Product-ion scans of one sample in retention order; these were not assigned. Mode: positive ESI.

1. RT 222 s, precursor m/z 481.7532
over 70% | 120.0802	229.1591
30 to 70% | 116.0726	223.1061	235.1153	244.1306	245.1257	360.1922
10 to 30% | 103.0542	120.0637	132.1011	183.1465	197.1314	211.1467	213.1606	215.1326	227.1215	233.0895	246.1297	262.0402	263.1345	288.1004	292.9847	295.1829	310.2166	326.2000	414.2155	424.1448

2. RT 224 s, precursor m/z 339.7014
over 70% | 116.0707	212.1172
30 to 70% | 325.2014
10 to 30% | 185.1063	213.1225	223.0840	326.2030
up to 10% | 127.0905	143.1226	156.0795	168.0800	183.0902	183.1431	186.1072	192.1114	195.0449	195.0779	195.0927	209.0976	210.1571	212.0748	239.1459	280.1746	308.1724	309.1615	325.1456	336.1873	338.1129

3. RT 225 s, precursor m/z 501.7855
over 70% | 229.1529
30 to 70% | 185.1639	383.2262
10 to 30% | 136.0757	213.1585	245.1259	286.1748
up to 10% | 116.0721	183.1432	184.1544	199.1365	211.1292	217.1346	230.1556	233.1257	244.1256	246.1340	251.1485	252.1309	261.1264	279.1711	310.2079	376.2188	380.2018	383.1841	384.2249	399.2128	408.1879

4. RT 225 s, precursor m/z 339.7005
over 70% | 212.1166
30 to 70% | 116.0702
10 to 30% | 185.1042	280.1776	325.2013
up to 10% | 86.0885	114.1040	116.0388	117.0672	158.0943	167.1395	171.1092	186.1052	195.0734	195.0946	200.1291	206.1750	207.0702	213.1203	222.0596	223.1035	238.1183	240.1049	244.1317	266.1249	277.1117	281.1746	331.1871

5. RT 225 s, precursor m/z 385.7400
over 70% | 120.0799	215.1379	279.1737
30 to 70% | 132.1009	171.1432	197.1271	199.1450	211.1479	217.1276	229.1174	267.1300	300.0933	325.1612	342.1558	342.1901
10 to 30% | 116.0775	121.0764	172.1125	203.1145	212.1294	216.1477	227.1080	244.1308	279.0704	324.2013	326.2022	368.3020	376.2135

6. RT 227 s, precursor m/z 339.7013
over 70% | 116.0718
30 to 70% | 244.1337	293.1867
10 to 30% | 110.0702	116.0509	117.0520	120.0802	122.0634	130.0387	149.0890	166.0892	180.0833	184.1306	193.0981	194.1092	195.1212	211.1345	212.1204	238.1992	240.1063	242.0707	251.1497	258.1331	264.8398	265.1922	326.2078	332.1705	337.1672

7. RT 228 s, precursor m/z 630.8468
over 70% | 229.1541
30 to 70% | 344.1825
10 to 30% | 116.0668	187.1068	203.1210	211.1460	215.1020	230.1145	230.1526	244.1299	326.2127	330.1859
up to 10% | 199.0981	199.1395	227.1044	229.1151	231.1091	245.1111	245.1292	246.1259	255.1584	279.1408	326.1637	342.1782	345.1829	360.1834	427.2575	583.3107

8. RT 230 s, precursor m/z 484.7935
over 70% | 132.1014	197.1292
30 to 70% | 171.1095	215.1410	229.1582	298.1770	397.2451	473.2689
10 to 30% | 110.0723	132.0784	133.1003	169.1322	183.0995	193.0944	195.1120	196.0649	215.0791	217.1335	218.1615	225.0857	261.1345	279.1604	296.1907	324.2234	369.2463	383.2259	437.2408	474.2828

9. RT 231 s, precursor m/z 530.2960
over 70% | 229.1537
30 to 70% | 244.1253
10 to 30% | 116.0623	127.0701	201.1205	206.0627	218.0871	227.1169	230.1072	230.1352	230.1587	239.0940	243.1301	245.1156	255.1079	283.1144	284.1134	292.1619	326.2077	355.2452	376.2487	484.2608	528.2133
up to 10% | 118.0808	217.1270	325.1976	355.0630	415.2370

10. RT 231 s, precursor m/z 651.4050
over 70% | 215.1345
30 to 70% | 244.1258
10 to 30% | 86.0965	116.0673	117.0651	169.1413	213.1105	213.1561	216.1364	226.1146	227.0984	229.1537	230.1118	230.1481	245.1111	246.1267	312.1822	324.1798	326.2000	341.1786	344.1659	441.2416	635.3524	651.4101
up to 10% | 263.1287	280.1960	534.7669	550.0979

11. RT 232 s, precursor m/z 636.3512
over 70% | 166.0857	229.1567
30 to 70% | 120.0801	171.1442	199.1432	227.1005	265.1543	342.1791	455.2617	491.2492	492.2430	583.3203
10 to 30% | 195.1134	201.1232	211.1405	217.1341	245.1011	245.1320	262.1205	266.1500	284.1154	305.1611	311.1088	326.2040	377.2308	472.2884	491.2203	584.3090

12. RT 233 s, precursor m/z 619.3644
over 70% | 213.1582	344.1789
30 to 70% | 312.2270	455.2636
10 to 30% | 118.0860	120.0748	126.0547	185.1625	209.0964	218.1329	227.1004	229.1437	229.1625	230.1133	233.1710	244.1373	245.1193	282.1906	293.0912	313.2283	326.1553	342.1775	351.9622	358.2070	415.9699	427.2646	540.0143	583.3126

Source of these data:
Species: Staphylococcus hominis
MS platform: maXis
Sample: medium: Tryptic Soy Broth; material: bacterial culture supernatant extract; extract: methanol; setting: healthy human skin isolate
Title: Staphylococcus healthy skin isolates
